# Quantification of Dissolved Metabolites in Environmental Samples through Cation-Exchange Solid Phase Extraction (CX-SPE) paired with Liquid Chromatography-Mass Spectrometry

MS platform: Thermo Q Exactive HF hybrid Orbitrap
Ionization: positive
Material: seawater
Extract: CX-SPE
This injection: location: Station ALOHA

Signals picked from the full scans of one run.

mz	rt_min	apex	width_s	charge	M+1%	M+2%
216.124	6.56	2.0e4	18	-	-	-
216.067	6.56	1.9e4	12	-	-	-
237.124	6.56	1.9e4	7	-	-	-
95.050	6.56	1.8e4	14	-	-	-
122.060	6.58	2.6e4	29	-	-	-
97.065	6.58	2.5e4	59	-	-	-
137.108	6.58	2.5e4	52	-	-	-
154.087	6.58	2.3e4	29	-	-	-
344.229	6.58	2.3e4	12	-	-	-
308.197	6.58	2.0e4	23	-	-	-
109.102	6.58	2.0e4	10	-	-	-
84.045	6.58	1.7e4	47	-	-	-
185.129	6.58	1.7e4	10	-	-	-
240.124	6.59	2.1e4	11	-	-	-
370.186	6.59	1.6e4	10	-	-	-
210.074	6.61	5.3e4	13	-	-	-
261.160	6.61	2.5e4	50	-	-	-
212.165	6.61	2.0e4	26	-	-	-
158.118	6.61	1.7e4	4	-	-	-
170.081	6.63	3.7e4	22	-	-	-
556.661	6.63	3.4e4	21	-	-	-
153.077	6.63	2.5e4	50	-	-	-
208.170	6.63	2.5e4	14	-	-	-
616.265	6.63	2.1e4	13	-	-	-
506.206	6.64	4.0e4	64	-	-	-
239.149	6.64	2.6e4	82	-	-	-
181.034	6.64	2.3e4	28	-	-	-
200.112	6.64	1.9e4	8	-	-	-
167.118	6.64	1.9e4	14	-	-	-
422.203	6.64	1.7e4	14	-	-	-
151.033	6.64	1.7e4	10	-	-	-
668.157	6.66	7.3e4	22	-	-	-
202.108	6.66	3.1e4	41	-	-	-
277.155	6.66	2.5e4	20	-	-	-
244.264	6.66	2.1e4	12	-	-	-
115.123	6.66	2.0e4	20	-	-	-
171.085	6.66	1.9e4	22	-	-	-
393.291	6.66	1.8e4	10	-	-	-
425.179	6.68	6.4e4	138	-	-	-
208.119	6.68	3.6e4	26	-	-	-
211.295	6.68	3.6e4	17	-	-	-
562.613	6.68	3.0e4	15	-	-	-
212.900	6.68	2.7e4	17	-	-	-
121.029	6.68	2.5e4	87	-	-	-
371.229	6.68	2.0e4	21	-	-	-
392.192	6.68	1.9e4	15	-	-	-
329.171	6.68	1.8e4	14	-	-	-
412.390	6.69	1.0e5	6	-	-	-
354.337	6.69	6.9e4	5	-	-	-
154.050	6.69	5.5e4	24	-	-	-
198.149	6.69	3.5e4	92	-	-	-
246.134	6.69	3.2e4	65	-	-	-
207.124	6.69	2.5e4	23	-	-	-
108.081	6.69	2.4e4	22	-	-	-
222.149	6.69	2.2e4	22	-	-	-
371.328	6.69	2.0e4	9	-	-	-
406.057	6.69	2.0e4	8	-	-	-
372.962	6.69	1.7e4	18	-	-	-
180.113	6.69	1.7e4	9	-	-	-
331.202	6.71	3.3e4	61	-	-	-
167.082	6.71	2.2e4	39	-	-	-
95.050	6.71	2.0e4	17	-	-	-
258.243	6.71	1.7e4	9	-	-	-
286.202	6.71	1.7e4	12	-	-	-
91.042	6.72	2.5e4	35	-	-	-
106.066	6.72	1.7e4	15	-	-	-
85.040	6.72	1.7e4	12	-	-	-
336.148	6.74	6.5e4	214	-	-	-
680.061	6.74	4.8e4	14	-	-	-
126.078	6.74	3.4e4	15	-	-	-
261.955	6.74	3.3e4	11	-	-	-
150.113	6.74	3.2e4	67	-	-	-
273.147	6.74	3.1e4	41	-	-	-
146.081	6.74	2.1e4	7	-	-	-
264.160	6.74	2.0e4	17	-	-	-
253.111	6.74	1.9e4	14	-	-	-
105.045	6.75	1.0e5	8	-	-	-
468.973	6.75	4.4e4	13	-	-	-
290.073	6.75	3.9e4	12	-	-	-
98.091	6.75	3.8e4	9	-	-	-
458.072	6.75	2.4e4	13	-	-	-
198.113	6.75	2.3e4	31	-	-	-
217.107	6.75	2.0e4	13	-	-	-
172.097	6.75	1.7e4	9	-	-	-
98.061	6.77	2.8e4	38	-	-	-
288.144	6.77	2.6e4	26	-	-	-
368.050	6.77	2.3e4	8	-	-	-
184.170	6.77	1.7e4	7	-	-	-
658.079	6.77	1.7e4	5	-	-	-
308.197	6.77	1.6e4	7	-	-	-
202.017	6.79	8.3e4	9	-	-	-
96.078	6.79	3.5e4	5	-	-	-
194.129	6.79	2.2e4	43	-	-	-
568.565	6.79	2.0e4	10	-	-	-
142.086	6.80	6.8e4	77	-	-	-
446.991	6.80	4.1e4	10	-	-	-
646.175	6.80	2.9e4	18	-	-	-
178.108	6.80	2.7e4	42	-	-	-
313.996	6.80	2.6e4	25	-	-	-
345.181	6.80	2.4e4	5	-	-	-
